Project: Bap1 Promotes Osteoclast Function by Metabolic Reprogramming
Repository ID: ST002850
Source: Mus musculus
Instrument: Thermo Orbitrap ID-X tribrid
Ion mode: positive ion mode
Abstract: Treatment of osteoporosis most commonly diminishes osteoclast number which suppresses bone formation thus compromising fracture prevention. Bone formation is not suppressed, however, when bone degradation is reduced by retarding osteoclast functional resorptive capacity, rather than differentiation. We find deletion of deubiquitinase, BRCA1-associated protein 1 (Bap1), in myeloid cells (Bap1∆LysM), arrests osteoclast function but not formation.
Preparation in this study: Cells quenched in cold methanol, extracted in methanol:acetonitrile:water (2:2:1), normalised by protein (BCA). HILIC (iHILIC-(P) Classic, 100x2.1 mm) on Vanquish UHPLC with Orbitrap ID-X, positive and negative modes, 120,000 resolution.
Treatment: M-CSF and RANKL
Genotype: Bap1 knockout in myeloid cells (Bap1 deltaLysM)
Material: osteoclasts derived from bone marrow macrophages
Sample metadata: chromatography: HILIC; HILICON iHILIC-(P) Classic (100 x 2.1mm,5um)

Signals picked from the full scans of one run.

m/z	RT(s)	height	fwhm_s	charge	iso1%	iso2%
142.030	412	2.2e4	9	-	-	-
133.063	412	1.7e4	30	-	-	-
380.191	412	1.0e4	9	-	-	-
206.154	412	8.6e3	85	-	-	-
95.086	412	7.8e3	23	-	-	-
138.103	412	7.7e3	25	-	-	-
349.074	412	6.9e3	21	-	-	-
335.074	414	1.4e5	11	1	10	-
424.065	414	8.0e4	7	-	-	-
292.103	414	4.9e4	11	-	-	-
428.176	414	3.5e4	11	-	-	-
172.072	414	3.3e4	9	-	-	-
749.282	414	2.6e4	11	-	-	-
476.093	414	2.0e4	7	-	-	-
296.116	414	1.3e4	16	-	-	-
110.060	414	1.2e4	71	-	-	-
271.213	414	1.0e4	23	-	-	-
203.086	414	1.0e4	60	-	-	-
321.185	414	9.0e3	9	-	-	-
282.118	414	8.5e3	7	-	-	-
125.082	414	7.4e3	27	-	-	-
181.122	414	6.8e3	51	-	-	-
274.092	416	1.1e5	11	1	16	-
248.088	416	5.0e4	9	-	-	-
68.350	416	4.1e4	9	-	-	-
637.137	416	4.1e4	9	-	-	-
68.351	416	3.9e4	9	-	-	-
897.193	416	2.1e4	7	-	-	-
214.144	416	2.0e4	111	-	-	-
97.065	416	1.3e4	44	-	-	-
535.791	416	1.2e4	9	2	88	-
158.081	416	1.1e4	23	-	-	-
169.097	416	9.9e3	35	-	-	-
146.081	416	9.4e3	20	-	-	-
141.113	416	8.9e3	18	-	-	-
171.149	416	8.3e3	30	-	-	-
120.966	416	6.9e3	20	-	-	-
195.138	416	6.0e3	28	-	-	-
110.027	416	5.2e3	11	-	-	-
194.102	418	1.4e5	13	1	10	-
176.092	418	1.4e5	11	1	8	-
116.143	418	6.6e4	36	1	7	-
130.050	418	6.6e4	21	-	-	-
147.076	418	6.5e4	37	-	-	-
465.078	418	6.1e4	9	-	-	-
652.080	418	4.2e4	9	-	-	-
442.738	418	2.6e4	9	-	-	-
469.106	418	2.0e4	7	-	-	-
220.004	418	1.3e4	7	-	-	-
722.694	418	1.2e4	7	3	70	-
137.071	418	9.7e3	25	-	-	-
139.050	418	9.2e3	59	-	-	-
262.153	418	9.1e3	9	-	-	-
150.091	418	8.6e3	18	-	-	-
168.077	418	7.0e3	30	-	-	-
127.073	420	2.7e4	295	-	-	-
191.104	420	1.1e4	34	-	-	-
360.199	420	9.7e3	7	-	-	-
271.105	420	7.5e3	7	-	-	-
325.057	420	6.4e3	11	-	-	-
156.102	420	4.7e3	20	-	-	-
346.041	421	2.8e4	11	-	-	-
173.479	421	2.5e4	7	-	-	-
392.112	421	1.8e4	9	-	-	-
219.097	421	1.5e4	9	-	-	-
213.094	421	9.4e3	13	-	-	-
319.161	421	7.9e3	7	-	-	-
751.089	423	2.9e4	7	-	-	-
486.783	423	2.6e4	9	-	-	-
428.053	423	2.6e4	5	-	-	-
544.823	423	1.8e4	9	-	-	-
591.038	423	1.4e4	11	-	-	-
387.532	423	1.2e4	7	-	-	-
111.080	423	1.1e4	57	-	-	-
136.062	425	1.1e5	28	-	-	-
530.299	425	6.9e4	11	2	60	-
544.322	425	6.3e4	9	-	-	-
194.085	425	6.1e4	39	-	-	-
450.006	425	3.7e4	9	-	-	-
104.037	425	3.3e4	118	-	-	-
468.017	425	3.3e4	7	-	-	-
639.125	425	2.3e4	11	-	-	-
477.242	425	2.1e4	9	-	-	-
491.033	425	1.7e4	7	-	-	-
381.107	425	1.7e4	7	-	-	-
509.043	425	1.7e4	7	-	-	-
262.051	425	1.7e4	26	-	-	-
107.010	425	1.4e4	7	-	-	-
107.009	425	1.4e4	9	-	-	-
362.156	425	1.2e4	11	-	-	-
129.077	425	1.1e4	105	-	-	-
392.214	425	1.0e4	13	-	-	-
70.065	425	1.0e4	61	-	-	-
179.107	425	6.6e3	30	-	-	-
141.102	425	5.2e3	24	-	-	-
748.298	427	1.0e5	9	1	33	-
432.220	427	9.2e4	9	1	14	-
428.055	427	3.8e4	7	-	-	-
364.065	427	3.6e4	9	-	-	-
238.038	427	3.0e4	11	-	-	-
